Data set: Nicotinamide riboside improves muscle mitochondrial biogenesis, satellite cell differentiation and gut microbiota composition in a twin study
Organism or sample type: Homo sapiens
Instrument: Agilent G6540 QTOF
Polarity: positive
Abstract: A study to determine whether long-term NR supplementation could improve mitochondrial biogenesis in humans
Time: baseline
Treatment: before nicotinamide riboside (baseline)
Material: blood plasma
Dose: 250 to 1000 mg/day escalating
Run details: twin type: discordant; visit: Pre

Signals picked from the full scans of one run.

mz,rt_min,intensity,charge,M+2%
182.986,8.23,3.9e2,-,-
227.175,8.24,6.2e2,-,-
614.482,8.24,5.2e2,-,-
214.180,8.24,3.9e2,-,-
424.363,8.25,8.6e2,-,-
437.345,8.25,5.9e2,-,-
358.366,8.25,3.9e2,-,-
707.491,8.26,4.0e2,-,-
143.117,8.27,6.2e2,-,-
615.485,8.27,3.7e2,-,-
193.973,8.28,8.3e2,-,-
203.063,8.28,4.8e2,-,-
924.015,8.29,8.0e2,-,-
90.935,8.29,4.1e2,-,-
257.220,8.29,3.8e2,-,-
208.133,8.30,7.4e2,-,-
141.958,8.30,5.5e2,-,-
225.130,8.30,4.7e2,-,-
218.982,8.32,9.8e2,-,-
137.070,8.32,5.1e2,-,-
483.410,8.32,4.9e2,-,-
222.114,8.33,1.0e3,-,-
166.122,8.33,4.9e2,-,-
168.125,8.34,6.8e2,-,-
157.169,8.34,4.5e2,-,-
279.158,8.35,6.0e2,-,-
322.287,8.35,4.6e2,-,-
124.039,8.36,5.0e2,-,-
350.893,8.36,4.8e2,-,-
136.931,8.37,6.1e2,-,-
527.435,8.37,5.8e2,-,-
453.396,8.37,4.4e2,-,-
316.320,8.37,4.0e2,-,-
395.355,8.38,5.7e2,-,-
307.911,8.38,3.9e2,-,-
476.956,8.39,4.8e2,-,-
540.450,8.39,4.8e2,-,-
393.291,8.39,4.7e2,-,-
420.007,8.40,2.2e3,1,-
378.979,8.40,1.6e3,-,-
90.935,8.40,4.0e2,-,-
435.321,8.41,1.0e3,-,-
212.144,8.43,7.3e2,-,-
483.411,8.43,5.0e2,-,-
377.325,8.43,4.4e2,-,-
103.050,8.44,5.9e2,-,-
308.294,8.44,5.6e2,-,-
168.122,8.44,5.0e2,-,-
540.443,8.44,4.5e2,-,-
676.678,8.44,4.1e2,-,-
114.054,8.44,4.0e2,-,-
114.064,8.44,3.8e2,-,-
158.154,8.45,9.2e2,-,-
409.371,8.45,5.0e2,-,-
229.199,8.45,4.9e2,-,-
211.087,8.45,4.8e2,-,-
425.369,8.45,4.3e2,-,-
271.916,8.47,4.7e2,-,-
225.132,8.48,5.0e2,-,-
340.351,8.52,4.1e2,-,-
111.055,8.54,6.4e2,-,-
137.071,8.54,5.2e2,-,-
675.680,8.54,4.8e2,-,-
413.265,8.55,5.1e2,-,-
181.169,8.55,4.0e2,-,-
243.288,8.55,3.8e2,-,-
336.323,8.56,6.9e2,-,-
114.055,8.56,5.8e2,-,-
229.197,8.56,5.0e2,-,-
275.932,8.56,4.4e2,-,-
284.295,8.58,8.1e2,-,-
325.201,8.58,4.7e2,-,-
204.916,8.58,4.1e2,-,-
213.197,8.59,3.9e2,-,-
227.173,8.60,1.0e3,-,-
165.111,8.60,5.4e2,-,-
157.133,8.61,4.6e2,-,-
675.673,8.61,4.4e2,-,-
261.961,8.62,4.1e2,-,-
308.296,8.63,4.7e2,-,-
239.082,8.64,4.6e2,-,-
276.198,8.65,8.6e2,1,-
428.337,8.65,5.9e2,-,-
924.012,8.66,6.4e2,-,-
112.039,8.66,4.8e2,-,-
436.341,8.67,1.8e3,-,-
123.055,8.67,6.1e2,-,-
103.050,8.67,4.8e2,-,-
347.016,8.67,4.3e2,-,-
384.347,8.68,9.8e2,-,-
208.134,8.68,7.3e2,-,-
237.233,8.68,7.3e2,-,-
282.903,8.68,6.0e2,-,-
377.328,8.69,4.2e2,-,-
239.146,8.69,4.2e2,-,-
364.342,8.70,6.5e2,-,-
129.102,8.70,5.3e2,-,-
111.092,8.70,4.7e2,-,-
145.985,8.71,4.4e2,-,-
312.361,8.72,4.3e2,-,-
